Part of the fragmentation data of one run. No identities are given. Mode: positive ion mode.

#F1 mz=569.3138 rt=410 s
| m/z | rel. int. |
|---|---|
| 568.2957 | 1 |
| 569.2023 | 5 |
| 569.2454 | 13 |
| 569.3336 | 100 |
| 569.4250 | 4 |

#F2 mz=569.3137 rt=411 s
| m/z | rel. int. |
|---|---|
| 569.2031 | 6 |
| 569.2445 | 10 |
| 569.3324 | 100 |

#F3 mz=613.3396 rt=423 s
| m/z | rel. int. |
|---|---|
| 122.0714 | 100 |

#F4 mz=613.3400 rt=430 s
| m/z | rel. int. |
|---|---|
| 612.3423 | 1 |
| 613.2166 | 5 |
| 613.2627 | 11 |
| 613.3613 | 100 |
| 613.4643 | 3 |

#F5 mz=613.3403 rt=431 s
| m/z | rel. int. |
|---|---|
| 613.2170 | 6 |
| 613.2648 | 14 |
| 613.3649 | 100 |
| 613.4647 | 4 |

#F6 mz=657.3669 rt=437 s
| m/z | rel. int. |
|---|---|
| 528.9224 | 100 |

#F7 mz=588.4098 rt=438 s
| m/z | rel. int. |
|---|---|
| 588.2928 | 7 |
| 588.3353 | 10 |
| 588.4280 | 100 |

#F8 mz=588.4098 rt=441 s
| m/z | rel. int. |
|---|---|
| 131.0721 | 100 |

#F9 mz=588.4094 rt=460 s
| m/z | rel. int. |
|---|---|
| 588.2943 | 7 |
| 588.3364 | 10 |
| 588.4301 | 100 |
| 588.5272 | 3 |

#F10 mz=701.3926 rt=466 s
| m/z | rel. int. |
|---|---|
| 122.0719 | 100 |

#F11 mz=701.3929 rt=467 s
| m/z | rel. int. |
|---|---|
| 701.2419 | 5 |
| 701.3035 | 19 |
| 701.4274 | 100 |

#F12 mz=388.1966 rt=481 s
| m/z | rel. int. |
|---|---|
| 91.0542 | 30 |
| 95.0857 | 32 |
| 193.0508 | 36 |
| 255.0871 | 37 |
| 269.0659 | 40 |
| 281.1039 | 61 |
| 326.2882 | 52 |
| 328.1258 | 42 |
| 342.1778 | 41 |
| 360.1865 | 33 |
| 370.1727 | 70 |
| 370.2754 | 100 |

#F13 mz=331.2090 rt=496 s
| m/z | rel. int. |
|---|---|
| 229.1827 | 1 |
| 331.2098 | 100 |

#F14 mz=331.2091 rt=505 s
| m/z | rel. int. |
|---|---|
| 114.0914 | 1 |
| 331.2097 | 100 |

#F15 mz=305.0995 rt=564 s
| m/z | rel. int. |
|---|---|
| 161.0970 | 7 |
| 185.0961 | 7 |
| 187.1118 | 8 |
| 199.1120 | 12 |
| 203.1062 | 9 |
| 213.1269 | 7 |
| 217.1224 | 10 |
| 231.1013 | 8 |
| 231.1374 | 10 |
| 241.1220 | 7 |
| 245.1146 | 12 |
| 247.1324 | 10 |
| 259.1317 | 18 |
| 259.1690 | 8 |
| 273.0892 | 13 |
| 287.1253 | 8 |
| 287.1658 | 10 |
| 305.1012 | 100 |

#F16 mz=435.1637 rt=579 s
| m/z | rel. int. |
|---|---|
| 98.0961 | 5 |
| 102.0660 | 5 |
| 151.0739 | 3 |
| 227.0529 | 9 |
| 249.1090 | 6 |
| 347.1093 | 11 |
| 381.1696 | 3 |
| 399.1786 | 6 |
| 435.1610 | 100 |

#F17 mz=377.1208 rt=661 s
| m/z | rel. int. |
|---|---|
| 119.0854 | 6 |
| 121.0648 | 7 |
| 137.0587 | 7 |
| 157.1010 | 6 |
| 161.0950 | 7 |
| 173.0957 | 6 |
| 203.1062 | 6 |
| 253.1580 | 7 |
| 257.1173 | 7 |
| 271.1323 | 9 |
| 299.1646 | 6 |
| 313.1440 | 8 |
| 313.1800 | 9 |
| 317.1764 | 6 |
| 319.1164 | 10 |
| 331.1563 | 9 |
| 359.1504 | 7 |
| 377.1229 | 100 |

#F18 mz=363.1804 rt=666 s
| m/z | rel. int. |
|---|---|
| 107.0857 | 20 |
| 173.0967 | 18 |
| 203.1068 | 20 |
| 215.1075 | 16 |
| 229.1239 | 25 |
| 243.1389 | 21 |
| 257.1551 | 22 |
| 271.1344 | 20 |
| 271.1705 | 20 |
| 285.1500 | 25 |
| 299.1650 | 33 |
| 303.1594 | 23 |
| 317.1737 | 27 |
| 327.1618 | 21 |
| 344.2380 | 29 |
| 344.7456 | 19 |
| 345.1691 | 41 |
| 363.1840 | 100 |

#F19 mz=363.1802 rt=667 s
| m/z | rel. int. |
|---|---|
| 151.0762 | 18 |
| 175.0757 | 13 |
| 203.1072 | 13 |
| 215.1067 | 14 |
| 229.1214 | 19 |
| 257.1175 | 15 |
| 257.1540 | 27 |
| 271.1704 | 16 |
| 281.1545 | 13 |
| 285.1482 | 23 |
| 299.1647 | 28 |
| 303.1619 | 16 |
| 317.1736 | 21 |
| 327.1625 | 14 |
| 344.2411 | 21 |
| 344.7449 | 16 |
| 345.1704 | 34 |
| 363.1830 | 100 |

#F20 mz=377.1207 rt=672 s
| m/z | rel. int. |
|---|---|
| 107.0856 | 5 |
| 109.0646 | 5 |
| 119.0855 | 6 |
| 203.1071 | 5 |
| 211.1119 | 5 |
| 243.1384 | 6 |
| 271.1345 | 6 |
| 285.1499 | 6 |
| 305.0993 | 7 |
| 313.1466 | 6 |
| 313.1815 | 5 |
| 317.1411 | 6 |
| 319.1160 | 12 |
| 331.1579 | 5 |
| 331.1936 | 5 |
| 341.1765 | 5 |
| 359.1516 | 6 |
| 377.1253 | 100 |

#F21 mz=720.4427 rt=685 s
| m/z | rel. int. |
|---|---|
| 434.2728 | 100 |

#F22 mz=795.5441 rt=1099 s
| m/z | rel. int. |
|---|---|
| 104.1071 | 100 |
| 132.1025 | 40 |
| 184.0737 | 40 |

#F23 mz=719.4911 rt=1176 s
| m/z | rel. int. |
|---|---|
| 70.0649 | 32 |
| 104.1067 | 51 |
| 115.0864 | 61 |
| 184.0733 | 45 |
| 677.4736 | 100 |
| 678.4847 | 45 |

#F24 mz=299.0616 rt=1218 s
| m/z | rel. int. |
|---|---|
| 68.0411 | 40 |
| 109.1013 | 46 |
| 122.0711 | 40 |
| 123.1170 | 100 |
| 153.0736 | 41 |
| 183.1164 | 64 |
| 197.1326 | 69 |
| 211.1126 | 45 |
| 225.1273 | 45 |
| 239.1071 | 52 |
| 239.1454 | 51 |
| 253.1590 | 63 |
| 269.0959 | 41 |
| 271.1494 | 72 |
| 281.1901 | 58 |
| 284.1225 | 83 |
| 292.3061 | 39 |

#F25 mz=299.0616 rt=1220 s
| m/z | rel. int. |
|---|---|
| 95.0851 | 52 |
| 145.1008 | 76 |
| 169.1012 | 47 |
| 177.9310 | 45 |
| 185.0951 | 49 |
| 211.1116 | 65 |
| 211.1481 | 77 |
| 229.1208 | 70 |
| 239.1079 | 45 |
| 243.1384 | 82 |
| 253.1570 | 99 |
| 253.1951 | 82 |
| 271.1118 | 66 |
| 271.2069 | 67 |
| 281.1542 | 70 |
| 281.1888 | 100 |
| 284.1180 | 86 |
| 284.1538 | 85 |

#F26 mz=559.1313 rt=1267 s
| m/z | rel. int. |
|---|---|
| 146.0322 | 53 |
| 355.0775 | 100 |
| 543.1079 | 64 |

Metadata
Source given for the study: environmental samples
Instrument: Q Exactive
Preparation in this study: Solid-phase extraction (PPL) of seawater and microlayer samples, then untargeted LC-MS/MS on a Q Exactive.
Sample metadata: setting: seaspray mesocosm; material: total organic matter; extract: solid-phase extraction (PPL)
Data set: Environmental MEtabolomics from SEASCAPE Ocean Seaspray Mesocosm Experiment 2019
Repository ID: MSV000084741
